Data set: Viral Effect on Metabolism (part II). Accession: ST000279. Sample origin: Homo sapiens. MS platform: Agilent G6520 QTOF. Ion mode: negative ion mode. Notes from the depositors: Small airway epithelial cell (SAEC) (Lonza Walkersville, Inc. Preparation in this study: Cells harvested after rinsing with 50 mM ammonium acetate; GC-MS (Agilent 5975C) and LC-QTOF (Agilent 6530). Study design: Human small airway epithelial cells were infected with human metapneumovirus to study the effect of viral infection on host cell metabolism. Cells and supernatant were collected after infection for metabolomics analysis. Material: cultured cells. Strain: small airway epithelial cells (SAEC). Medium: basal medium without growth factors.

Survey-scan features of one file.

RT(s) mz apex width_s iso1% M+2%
539 532.066 1.0e3 45 - -
539 233.002 9.7e2 16 - -
540 370.980 2.1e3 38 - -
540 405.140 1.6e3 23 - -
540 665.223 1.3e3 22 - -
540 405.072 1.2e3 47 - -
540 413.110 1.2e3 43 - -
541 472.100 3.0e3 41 - -
541 474.111 1.7e3 37 - -
541 530.059 1.2e3 42 - -
541 790.956 1.0e3 15 - -
542 419.086 1.2e3 50 - -
543 631.058 2.5e3 52 - -
543 573.101 2.3e3 54 - -
543 413.105 1.2e3 26 - -
543 204.088 1.1e3 42 - -
544 368.982 2.7e3 53 - -
544 419.081 1.0e3 18 - -
544 401.094 1.0e3 6 - -
545 275.052 1.3e3 29 - -
545 217.114 1.0e3 7 - -
546 322.074 1.1e3 11 - -
546 394.981 1.0e3 25 - -
547 514.147 2.7e3 33 - -
547 452.153 1.1e3 35 - -
547 349.104 1.1e3 7 - -
548 411.051 2.1e3 37 - -
548 260.076 2.0e3 15 - -
549 202.053 1.9e3 27 - -
550 831.184 3.0e3 52 36 65
550 519.167 2.8e3 10 - -
550 451.162 1.6e3 21 - -
550 908.057 1.1e3 52 - -
551 236.067 1.4e3 24 - -
551 452.148 1.0e3 23 - -
551 136.047 9.6e2 22 - -
552 515.144 2.6e3 52 - -
552 479.185 1.8e3 39 - -
552 394.159 1.8e3 24 - -
552 364.117 1.2e3 30 - -
552 1021.327 1.2e3 10 - -
553 501.171 3.0e3 59 - -
553 241.093 1.5e3 17 - -
554 674.222 2.9e3 32 - -
554 411.048 2.2e3 16 - -
554 457.149 1.7e3 44 - -
554 572.106 1.1e3 52 - -
554 1011.325 9.7e2 25 - -
555 415.146 1.9e3 27 - -
555 388.826 1.0e3 11 - -
556 241.089 1.8e3 7 - -
556 311.171 1.1e3 11 - -
556 325.184 1.1e3 26 - -
556 161.996 1.0e3 9 - -
558 321.094 1.7e3 8 - -
558 732.180 1.1e3 28 - -
559 761.249 1.5e3 41 - -
559 1091.265 1.2e3 55 - -
559 675.225 1.1e3 32 60 -
561 889.143 1.6e3 51 - -
561 121.030 1.0e3 33 - -
562 262.062 1.2e3 31 - -
562 112.985 1.1e3 83 - -
563 225.082 1.2e3 18 - -
564 275.053 1.3e3 24 - -
564 618.083 1.2e3 10 - -
565 129.091 1.1e3 21 - -
569 250.042 1.1e3 9 - -
569 413.104 1.0e3 6 - -
569 311.167 9.6e2 45 - -
570 322.073 1.3e3 25 - -
570 676.043 1.2e3 26 - -
571 746.975 1.1e3 34 - -
571 734.005 9.6e2 22 - -
572 214.045 2.5e3 22 - -
572 691.016 1.0e3 51 - -
573 370.978 1.8e3 21 - -
574 687.020 1.6e3 51 - -
574 633.056 1.0e3 49 - -
575 689.017 1.8e3 53 - -
575 732.004 1.5e3 25 - -
575 393.164 1.2e3 9 - -
575 416.958 1.1e3 9 - -
575 130.044 1.1e3 23 - -
575 339.040 1.1e3 18 - -
575 947.102 9.7e2 52 - -
576 629.062 2.7e3 53 - -
576 846.922 1.7e3 24 - -
576 211.071 1.3e3 14 - -
576 316.061 1.2e3 29 - -
576 1107.004 1.1e3 23 - -
576 446.072 1.0e3 8 - -
577 559.124 2.8e3 52 - -
577 674.046 2.7e3 33 - -
577 528.880 2.7e3 25 - -
577 1051.039 1.6e3 26 - -
577 529.117 1.2e3 24 - -
577 735.003 1.1e3 15 - -
578 935.122 2.8e3 33 36 30
578 790.958 2.5e3 22 - -
578 185.993 2.3e3 26 - -
578 530.877 2.1e3 25 - -
578 526.883 1.8e3 24 - -
578 426.940 1.6e3 56 - -
578 276.050 1.4e3 28 - -
578 268.800 1.4e3 18 - -
578 588.835 1.4e3 22 - -
578 219.103 1.2e3 16 - -
578 474.121 9.8e2 9 - -
578 347.088 9.8e2 12 - -
579 932.131 1.9e3 32 - -
579 786.964 1.8e3 25 - -
579 677.039 1.4e3 29 - -
579 1047.044 1.2e3 23 - -
579 1108.999 1.1e3 26 - -
579 388.823 1.1e3 26 - -
579 270.798 9.7e2 19 - -
580 527.126 1.8e3 30 - -
580 174.106 1.7e3 39 - -
580 848.917 1.6e3 22 - -
580 470.252 1.5e3 36 - -
580 787.200 1.2e3 23 - -
580 471.924 1.1e3 9 - -
580 587.075 1.1e3 22 - -
580 520.162 1.0e3 5 - -
580 585.078 9.8e2 21 - -
581 356.007 3.0e3 48 - -
581 989.086 2.4e3 33 39 -
581 1049.042 1.9e3 26 43 -
581 731.235 1.5e3 33 - -
581 586.838 1.3e3 24 - -
581 474.921 1.3e3 25 - -
581 730.242 1.0e3 23 - -
582 1191.209 2.4e3 32 - -
582 1136.250 2.0e3 39 83 40
582 891.141 1.4e3 51 - -
582 949.098 1.2e3 51 - -
582 734.994 9.9e2 29 - -
582 906.876 9.9e2 15 - -
583 118.970 1.7e3 37 - -
583 447.178 1.7e3 23 - -
583 492.904 1.2e3 19 - -
584 209.076 2.3e3 19 - -
584 934.126 1.9e3 36 - -
584 1194.209 1.3e3 37 118 54
584 1010.029 1.3e3 82 - -
584 789.195 1.2e3 25 - -
584 322.078 1.1e3 10 - -
585 819.207 2.5e3 49 - -
585 231.061 1.7e3 28 - -
585 146.982 1.6e3 20 - -
585 446.075 1.6e3 32 - -
585 1192.211 1.1e3 30 - -
586 186.043 2.0e3 22 - -
586 432.948 1.6e3 20 - -
586 693.026 1.5e3 11 - -
586 412.204 1.2e3 41 - -
586 233.002 1.1e3 22 - -
587 729.240 2.9e3 27 - -
587 434.945 1.7e3 15 - -
587 152.938 1.4e3 37 - -
588 458.974 1.7e3 13 - -
588 407.066 1.0e3 10 - -
589 635.069 3.0e3 11 28 -
589 171.027 2.9e3 20 - -
589 909.380 2.5e3 48 - -
589 399.033 2.4e3 21 - -
589 401.020 2.0e3 19 - -
589 211.064 1.4e3 31 - -
589 459.050 1.3e3 18 - -
589 706.148 1.2e3 37 - -
590 359.024 2.2e3 12 - -
590 931.362 1.8e3 47 - -
590 209.072 1.8e3 12 - -
590 895.149 1.5e3 10 - -
590 719.053 1.5e3 9 - -
590 897.152 1.3e3 10 - -
590 480.961 1.2e3 17 - -
590 431.113 1.1e3 8 - -
590 491.140 1.1e3 15 - -
590 721.049 1.0e3 10 - -
591 371.084 2.7e3 12 - -
591 483.010 1.5e3 9 - -
591 609.186 1.4e3 14 - -
591 1169.462 1.4e3 15 60 -
591 491.145 1.4e3 15 - -
591 522.281 1.2e3 17 - -
591 751.224 1.0e3 12 - -
591 1011.313 1.0e3 18 - -
592 422.995 2.9e3 15 - -
592 921.178 2.5e3 25 32 -
592 839.202 2.4e3 6 - -
592 683.076 2.1e3 18 - -
592 462.990 1.2e3 14 - -
592 705.061 1.2e3 20 - -
592 330.979 1.1e3 15 - -
593 1097.273 2.0e3 21 - -
593 1099.280 1.1e3 15 - -
593 663.364 9.9e2 9 - -
594 359.031 2.5e3 10 - -
594 253.073 1.8e3 43 - -
594 89.024 1.7e3 17 - -
594 236.074 1.3e3 9 - -
594 943.160 1.3e3 8 - -
594 301.074 1.1e3 6 - -
595 1181.257 1.2e3 22 59 -
595 619.104 1.1e3 9 - -
596 923.167 1.5e3 42 - -
596 388.817 1.1e3 55 - -
597 908.273 1.9e3 9 - -
597 322.082 1.6e3 7 - -
598 258.057 1.6e3 14 - -
598 219.081 1.2e3 21 - -
598 910.385 1.2e3 50 - -
598 146.048 1.1e3 13 - -
599 436.125 1.2e3 31 - -
599 527.150 1.1e3 10 - -
599 1098.274 9.8e2 14 - -
600 1169.447 1.3e3 15 - -
600 204.969 1.2e3 13 - -
600 663.370 1.0e3 7 - -
601 405.139 1.2e3 37 - -
602 357.034 2.9e3 6 - -
602 455.166 2.2e3 41 - -
602 424.080 2.0e3 45 - -
602 340.107 1.5e3 14 - -
602 1183.248 9.8e2 30 - -
603 419.057 1.9e3 18 - -
603 195.083 1.9e3 18 - -
603 258.984 1.0e3 7 - -
604 146.044 1.6e3 9 - -
604 205.058 1.1e3 32 - -
604 799.226 1.1e3 36 - -
605 991.171 1.3e3 8 - -
606 209.069 1.9e3 75 - -
606 359.039 1.7e3 8 - -
606 953.347 1.4e3 36 - -
606 649.196 1.3e3 26 - -
606 258.989 1.2e3 12 - -
606 493.125 1.2e3 20 - -
606 975.327 9.8e2 31 - -
607 693.266 2.6e3 38 - -
607 515.155 1.8e3 35 - -
607 470.117 1.3e3 33 - -
607 269.246 9.9e2 38 - -
608 1021.330 1.6e3 42 - -
608 967.186 1.5e3 36 - -
608 717.395 1.2e3 19 - -
608 780.027 1.2e3 445 - -
608 880.185 1.0e3 17 - -
609 271.085 1.8e3 74 - -
609 262.072 1.5e3 17 - -
610 715.246 1.5e3 29 - -
610 315.042 1.2e3 18 - -
610 780.024 1.2e3 20 - -
610 595.143 1.1e3 28 - -
610 305.075 1.1e3 8 - -
611 795.207 1.8e3 34 41 -
611 241.217 1.8e3 130 - -
611 879.191 1.6e3 36 - -
611 258.058 1.6e3 21 - -
611 417.070 1.5e3 40 - -
611 687.114 1.3e3 20 - -
611 765.160 1.2e3 31 - -
612 908.257 2.4e3 25 - -
612 686.142 1.8e3 37 - -
612 743.179 1.6e3 31 - -
612 662.175 1.4e3 38 - -
612 365.265 1.4e3 77 - -
612 651.305 1.1e3 14 - -
612 1055.289 1.0e3 34 - -
612 112.985 9.8e2 11 - -
612 731.220 9.6e2 25 - -
613 861.236 2.7e3 31 - -
613 241.092 2.5e3 45 - -
613 1125.296 2.1e3 34 - -
613 236.078 1.4e3 39 - -
613 341.242 9.7e2 24 - -
613 617.131 9.7e2 22 - -
614 403.095 2.2e3 41 - -
614 761.250 1.7e3 39 - -
614 782.235 1.5e3 31 52 -
614 225.078 1.3e3 14 - -
615 581.169 2.4e3 35 27 -
615 605.133 1.7e3 37 - -
615 1147.278 1.3e3 33 - -
615 663.168 1.1e3 32 - -
616 865.215 2.7e3 36 - -
616 281.098 2.1e3 27 - -
616 479.181 1.7e3 40 - -
616 522.156 1.7e3 36 - -
616 305.069 1.2e3 11 - -
616 258.985 1.1e3 11 - -
616 862.239 1.0e3 31 - -
617 996.353 2.8e3 44 71 -
617 1124.300 2.7e3 31 - -
617 484.101 1.5e3 41 - -
617 434.190 1.3e3 15 - -
617 597.137 1.1e3 17 - -
617 439.050 1.1e3 37 - -
618 535.127 3.0e3 38 - -
618 390.117 1.3e3 46 - -
619 801.215 1.8e3 36 - -
619 130.045 1.5e3 53 - -
619 849.146 9.9e2 30 - -
620 670.177 2.8e3 39 - -
620 602.158 2.5e3 35 - -
620 359.033 1.9e3 11 - -
620 789.124 1.3e3 26 - -
620 633.301 1.2e3 32 - -
620 178.054 1.1e3 7 - -
621 1167.261 3.0e3 29 - -
621 201.029 1.8e3 42 - -
621 301.062 1.7e3 19 - -
622 767.143 2.2e3 37 - -
622 565.102 2.0e3 43 - -
622 901.170 1.2e3 36 - -
623 435.124 2.9e3 45 - -
623 707.117 2.6e3 30 - -
623 945.216 1.9e3 24 47 -
623 930.253 1.4e3 33 - -
623 1189.243 1.3e3 33 - -
623 172.005 1.2e3 43 - -
623 692.158 1.1e3 39 - -
623 537.140 9.9e2 6 - -
624 886.201 2.7e3 36 64 -
624 1146.282 1.8e3 35 - -
624 641.090 1.7e3 37 - -
624 313.080 1.6e3 47 - -
624 619.114 1.3e3 39 - -
624 456.194 1.3e3 43 - -
624 467.148 1.1e3 46 - -
624 506.082 1.0e3 42 - -
624 671.176 1.0e3 28 - -
625 343.073 2.8e3 43 - -
625 359.035 2.3e3 8 - -
625 837.475 2.1e3 41 57 -
625 649.192 1.4e3 18 - -
625 745.418 1.4e3 44 - -
625 648.337 9.8e2 23 - -
626 881.024 1.6e3 262 - -
626 553.006 1.6e3 8 - -
626 262.074 1.3e3 18 - -
626 747.057 1.1e3 10 - -
626 708.125 1.0e3 34 - -
626 574.255 1.0e3 37 - -
626 758.423 1.0e3 9 - -
626 414.144 9.8e2 10 - -
626 523.035 9.7e2 33 - -
626 759.398 9.6e2 4 - -
627 589.064 2.7e3 33 28 -
627 688.371 2.4e3 37 - -
627 717.399 2.1e3 34 - -
627 663.078 2.0e3 17 - -
627 719.398 1.8e3 39 46 -
627 663.378 1.7e3 37 - -
627 929.162 1.6e3 33 - -
627 1035.124 1.6e3 20 - -
627 729.103 1.6e3 39 - -
627 732.413 1.5e3 24 - -
627 909.177 1.3e3 30 - -
627 776.140 1.2e3 27 - -
627 561.128 1.1e3 13 - -
628 704.371 2.4e3 42 - -
628 687.097 2.2e3 16 - -
628 1013.145 2.1e3 22 - -
628 991.164 2.0e3 34 - -
628 674.356 1.7e3 34 - -
628 611.044 1.4e3 19 - -
628 733.407 1.1e3 27 - -
628 671.066 1.0e3 25 - -
629 793.055 2.7e3 14 30 -
629 518.184 2.0e3 49 - -
629 859.028 1.8e3 15 - -
629 633.299 1.6e3 19 45 -
629 569.028 1.6e3 18 - -
629 676.358 1.5e3 8 - -
629 672.372 1.4e3 43 - -
629 382.070 1.4e3 12 - -
629 441.034 1.3e3 42 - -
629 746.415 1.1e3 20 - -
629 587.087 1.1e3 33 - -
629 798.124 1.1e3 12 - -
630 590.253 2.6e3 28 34 -
630 865.470 2.0e3 33 - -
630 703.381 1.5e3 35 - -
630 493.125 1.4e3 26 - -
630 647.343 1.3e3 40 - -
630 866.461 1.3e3 27 73 -
630 730.389 1.2e3 34 - -
630 769.039 1.2e3 12 - -
630 670.359 1.1e3 38 - -
630 492.098 1.0e3 6 - -
631 419.050 3.1e3 41 - -
631 705.386 2.2e3 35 43 -
631 690.388 2.1e3 36 - -
631 691.385 1.8e3 19 - -
631 235.181 1.7e3 180 - -
631 864.490 1.7e3 38 - -
631 258.052 1.6e3 15 - -
